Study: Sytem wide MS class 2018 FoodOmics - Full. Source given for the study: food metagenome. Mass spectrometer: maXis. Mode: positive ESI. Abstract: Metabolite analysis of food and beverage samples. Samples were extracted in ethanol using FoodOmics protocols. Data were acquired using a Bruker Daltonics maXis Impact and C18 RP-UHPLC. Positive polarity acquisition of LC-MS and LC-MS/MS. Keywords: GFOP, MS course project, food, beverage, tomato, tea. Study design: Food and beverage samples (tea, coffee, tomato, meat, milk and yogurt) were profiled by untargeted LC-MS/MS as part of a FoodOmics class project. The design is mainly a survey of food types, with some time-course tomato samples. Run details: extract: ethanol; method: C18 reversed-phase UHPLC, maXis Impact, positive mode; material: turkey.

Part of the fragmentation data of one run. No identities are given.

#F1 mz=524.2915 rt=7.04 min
m/z (Th)	rel_int
86.095	2
88.039	3
98.983	6
124.997	2
155.007	3
173.019	3
184.070	100
185.076	6
265.244	3
339.284	41
340.286	11
352.281	6
387.287	4
467.251	3

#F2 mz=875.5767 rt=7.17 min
m/z (Th)	rel_int
104.105	10
266.280	20
284.290	10
364.257	5
420.281	12
438.292	100
439.297	23
445.263	6
485.257	20
486.262	5
502.319	8
504.334	11
544.330	34
545.334	15

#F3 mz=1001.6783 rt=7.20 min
m/z (Th)	rel_int
104.106	12
184.070	23
240.095	2
480.338	100
481.341	25
482.352	10
483.355	2
502.320	6
504.334	4
522.348	69
523.352	22
524.355	5
1001.681	19

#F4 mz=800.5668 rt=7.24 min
m/z (Th)	rel_int
104.105	6
412.242	3
443.247	53
444.251	13
445.258	5
502.320	100
503.324	31
504.333	9

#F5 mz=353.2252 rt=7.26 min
m/z (Th)	rel_int
100.075	7
112.021	4
183.097	17
224.107	14
337.195	4
351.248	15
351.294	7
351.338	7
353.225	100

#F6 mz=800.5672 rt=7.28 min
m/z (Th)	rel_int
104.105	3
184.071	4
443.247	63
444.251	16
445.256	3
502.320	100
503.323	28
504.328	7

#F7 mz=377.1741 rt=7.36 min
m/z (Th)	rel_int
184.072	4
241.118	6
243.084	5
261.088	5
284.174	10
289.120	5
319.306	100
320.309	14
331.169	11
337.207	6
361.318	48
362.308	5

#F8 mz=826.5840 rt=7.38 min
m/z (Th)	rel_int
104.106	17
184.069	15
469.264	60
470.269	13
471.278	19
472.275	4
506.364	5
508.268	5
528.335	100
529.340	34
530.351	20
531.353	5

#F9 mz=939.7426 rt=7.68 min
m/z (Th)	rel_int
339.216	11
341.202	4
342.222	3
345.233	77
346.235	2
357.227	39
358.231	6
375.237	18
376.241	3
542.400	3
639.479	100
640.483	42
641.482	10

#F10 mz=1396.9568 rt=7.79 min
m/z (Th)	rel_int
294.310	4
312.331	3
445.263	3
448.311	4
449.321	4
466.323	100
467.325	26
468.330	5
488.308	10
489.313	5
510.286	6

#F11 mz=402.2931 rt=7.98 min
m/z (Th)	rel_int
129.018	5
150.089	27
184.068	4
402.294	100

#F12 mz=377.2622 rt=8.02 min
m/z (Th)	rel_int
95.059	15
100.075	15
113.070	10
135.112	7
145.100	7
161.130	7
318.279	12
319.191	10
319.310	8
337.197	8
375.289	7
377.261	100

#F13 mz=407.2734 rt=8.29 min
m/z (Th)	rel_int
105.067	6
137.130	9
145.133	12
237.142	24
238.149	5
387.334	6
404.314	17
405.311	21
407.274	100

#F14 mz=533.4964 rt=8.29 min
m/z (Th)	rel_int
120.965	4
164.009	4
256.261	47
257.262	4
278.242	100
279.246	23

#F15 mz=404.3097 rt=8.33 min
m/z (Th)	rel_int
120.080	9
121.063	4
122.066	4
138.088	2
166.084	6
241.269	2
298.252	2
299.253	2
328.292	2
342.318	1
371.337	2
402.293	4
404.310	100

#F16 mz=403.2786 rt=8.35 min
m/z (Th)	rel_int
81.072	5
120.080	86
121.062	17
121.081	11
130.048	4
150.090	40
151.092	7
166.084	18
240.269	8
252.264	5
298.263	20
342.316	6
371.338	6
403.279	100

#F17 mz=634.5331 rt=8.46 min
m/z (Th)	rel_int
304.258	31
305.261	7
353.263	100
354.267	22
355.269	3

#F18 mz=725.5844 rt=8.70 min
m/z (Th)	rel_int
369.295	100
370.298	23
371.303	2
379.279	11
380.283	3

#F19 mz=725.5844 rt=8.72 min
m/z (Th)	rel_int
367.283	3
369.295	100
370.298	26
371.301	4
379.278	19
380.281	4

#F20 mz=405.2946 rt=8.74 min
m/z (Th)	rel_int
121.063	28
122.068	3
141.063	2
403.334	2
405.294	100

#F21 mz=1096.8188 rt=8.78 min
m/z (Th)	rel_int
146.981	8
279.267	2
561.517	2
583.504	2
707.493	30
708.495	12
766.567	100
767.570	43
768.573	9
769.574	3

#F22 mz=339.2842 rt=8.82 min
m/z (Th)	rel_int
95.083	5
121.101	4
133.096	4
135.115	4
263.247	4
337.271	10
339.284	100

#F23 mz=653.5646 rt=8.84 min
m/z (Th)	rel_int
337.269	88
338.273	18
339.285	100
340.288	19
341.292	2

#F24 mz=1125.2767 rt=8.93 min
m/z (Th)	rel_int
258.106	64
259.091	40
276.116	72
446.184	77
559.269	60
654.305	100
655.308	37
706.333	42
753.373	55
766.566	30
767.568	29
819.420	30
866.453	51
867.458	38

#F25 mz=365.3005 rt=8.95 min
m/z (Th)	rel_int
337.326	1
363.287	13
365.300	100

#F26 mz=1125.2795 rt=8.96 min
m/z (Th)	rel_int
258.107	72
259.091	33
276.117	66
446.187	81
559.269	71
654.306	100
655.308	38
706.336	41
753.372	63
766.568	41
767.569	27
866.457	49
867.464	38
916.999	28

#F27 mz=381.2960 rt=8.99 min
m/z (Th)	rel_int
121.063	7
150.090	36
379.285	3
381.297	100

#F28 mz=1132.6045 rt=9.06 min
m/z (Th)	rel_int
258.107	64
276.116	38
299.132	34
317.144	35
446.186	100
559.269	77
560.269	28
654.304	56
706.338	40
753.371	49
866.449	35
877.954	34
878.956	26
927.987	28

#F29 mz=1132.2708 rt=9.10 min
m/z (Th)	rel_int
258.106	40
276.115	33
299.131	33
317.147	29
446.186	100
559.267	60
560.268	23
654.304	47
706.333	30
753.370	31
866.450	24
878.449	21
927.990	23
979.541	26

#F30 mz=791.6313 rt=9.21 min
m/z (Th)	rel_int
124.999	4
146.981	3
184.072	100
185.075	15
186.076	5
407.310	25
408.315	8
603.529	4
605.545	30
606.550	10
733.509	5
734.515	3
787.597	2
788.604	7

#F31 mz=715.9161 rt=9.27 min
m/z (Th)	rel_int
126.053	37
138.053	27
144.064	35
168.064	12
184.071	30
186.074	47
204.085	66
252.264	9
264.267	100
265.270	20
282.278	18
502.496	11
520.506	47
521.507	15

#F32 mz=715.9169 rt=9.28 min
m/z (Th)	rel_int
126.054	35
138.053	23
144.064	41
168.065	11
184.071	25
186.075	46
204.085	70
252.266	14
264.266	100
265.270	27
282.279	17
502.495	8
520.505	38
521.511	15

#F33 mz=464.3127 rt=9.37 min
m/z (Th)	rel_int
109.099	4
308.195	6
356.219	7
397.326	13
398.331	4
464.311	100

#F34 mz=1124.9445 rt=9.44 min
m/z (Th)	rel_int
258.104	52
259.091	42
276.118	53
446.185	79
559.269	57
654.304	100
655.307	37
706.334	45
753.372	56
766.567	41
819.422	34
866.456	46
867.464	42
979.536	31

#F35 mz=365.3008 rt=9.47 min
m/z (Th)	rel_int
362.245	2
363.250	4
365.300	100

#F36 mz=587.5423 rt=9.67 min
m/z (Th)	rel_int
254.244	4
558.009	5
587.544	100

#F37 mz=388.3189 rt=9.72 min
m/z (Th)	rel_int
118.063	11
119.070	2
121.061	4
123.078	2
135.065	3
149.021	22
150.090	100
151.094	11

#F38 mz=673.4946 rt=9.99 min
m/z (Th)	rel_int
120.964	3
164.006	3
335.218	9
337.233	3
391.244	5
508.445	4
529.412	3
531.434	4
533.451	17
534.457	5
627.395	2
670.447	3
671.481	100
673.497	73

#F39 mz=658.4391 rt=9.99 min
m/z (Th)	rel_int
120.964	16
164.006	42
239.233	6
313.272	34
314.274	6
495.438	27
496.442	15
517.419	48
518.421	15
519.437	100
520.440	24
615.390	17
616.396	7
658.437	19

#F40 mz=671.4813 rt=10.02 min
m/z (Th)	rel_int
164.005	2
335.218	7
337.235	2
357.274	7
358.279	2
391.242	4
393.261	2
507.433	2
529.417	2
533.451	6
627.392	1
668.584	2
669.467	5
671.482	100

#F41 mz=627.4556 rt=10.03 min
m/z (Th)	rel_int
289.178	2
291.194	4
337.270	3
347.212	3
357.273	2
624.026	6
625.442	29
627.456	100

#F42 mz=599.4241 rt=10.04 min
m/z (Th)	rel_int
263.159	15
264.163	4
265.175	3
317.209	3
318.213	1
319.186	4
319.223	3
320.193	1
321.201	2
337.270	3
597.304	1
597.446	11
599.424	100

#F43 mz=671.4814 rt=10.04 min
m/z (Th)	rel_int
164.006	3
333.200	2
335.213	6
357.273	13
391.245	5
393.261	3
507.442	4
529.421	4
531.354	4
531.443	2
533.454	12
534.455	4
669.462	11
671.482	100

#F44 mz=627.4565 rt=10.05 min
m/z (Th)	rel_int
291.193	3
345.200	2
347.220	2
357.271	2
542.013	1
624.036	4
625.035	1
625.440	27
627.455	100

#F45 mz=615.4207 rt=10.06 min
m/z (Th)	rel_int
277.140	10
301.204	1
333.199	1
339.284	1
357.271	1
612.380	1
612.423	1
613.434	4
615.419	100

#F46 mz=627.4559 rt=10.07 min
m/z (Th)	rel_int
291.189	3
337.273	2
624.025	5
625.031	2
625.441	11
627.456	100

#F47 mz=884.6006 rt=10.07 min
m/z (Th)	rel_int
884.601	100

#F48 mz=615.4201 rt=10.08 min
m/z (Th)	rel_int
277.139	18
278.143	3
333.202	3
335.215	4
339.286	3
613.441	16
615.419	100

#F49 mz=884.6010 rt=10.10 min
m/z (Th)	rel_int
766.577	4
884.602	100

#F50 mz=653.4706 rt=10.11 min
m/z (Th)	rel_int
339.188	5
371.347	6
495.437	5
517.421	8
651.450	17
653.473	100

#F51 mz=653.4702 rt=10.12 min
m/z (Th)	rel_int
317.208	5
337.273	5
372.349	5
373.230	4
495.438	5
651.450	12
653.471	100

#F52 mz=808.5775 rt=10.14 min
m/z (Th)	rel_int
124.998	4
146.979	14
184.071	100
207.996	10
603.534	4
604.531	6
625.510	10
626.512	6
627.515	3
671.502	5
749.501	12
750.510	10
751.560	3
808.571	20

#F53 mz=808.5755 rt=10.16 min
m/z (Th)	rel_int
146.979	11
184.072	100
185.073	4
207.996	7
293.085	2
409.307	3
603.530	3
625.506	5
626.511	4
627.520	3
671.507	3
749.506	13
750.512	4
808.575	16

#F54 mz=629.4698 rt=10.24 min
m/z (Th)	rel_int
293.208	4
294.241	3
319.218	3
627.455	59
629.470	100

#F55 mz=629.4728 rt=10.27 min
m/z (Th)	rel_int
291.191	7
293.206	2
337.274	2
626.434	2
627.454	100
629.471	81

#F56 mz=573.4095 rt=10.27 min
m/z (Th)	rel_int
184.071	4
237.144	8
571.474	6
573.408	100

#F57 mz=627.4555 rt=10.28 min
m/z (Th)	rel_int
106.050	1
145.060	2
237.220	1
252.236	1
266.243	1
291.190	6
292.195	2
293.203	1
294.238	1
337.270	1
347.216	2
624.028	1
625.420	2
627.455	100

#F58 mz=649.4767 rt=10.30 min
m/z (Th)	rel_int
313.272	3
319.216	3
335.214	8
337.275	2
421.267	5
422.268	2
435.286	3
544.430	3
562.442	9
563.447	4
631.464	3
646.485	3
647.481	100
649.476	95

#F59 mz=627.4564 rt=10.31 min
m/z (Th)	rel_int
266.243	1
291.190	19
292.197	3
293.198	1
294.241	1
337.269	2
338.277	1
347.216	5
348.218	1
356.218	1
610.440	1
624.031	4
625.440	3
627.454	100

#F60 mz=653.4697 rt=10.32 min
m/z (Th)	rel_int
164.005	2
317.209	5
319.220	9
325.209	2
375.247	3
396.206	2
495.434	2
517.422	3
563.442	2
649.478	2
650.436	36
650.495	17
651.441	21
653.471	100
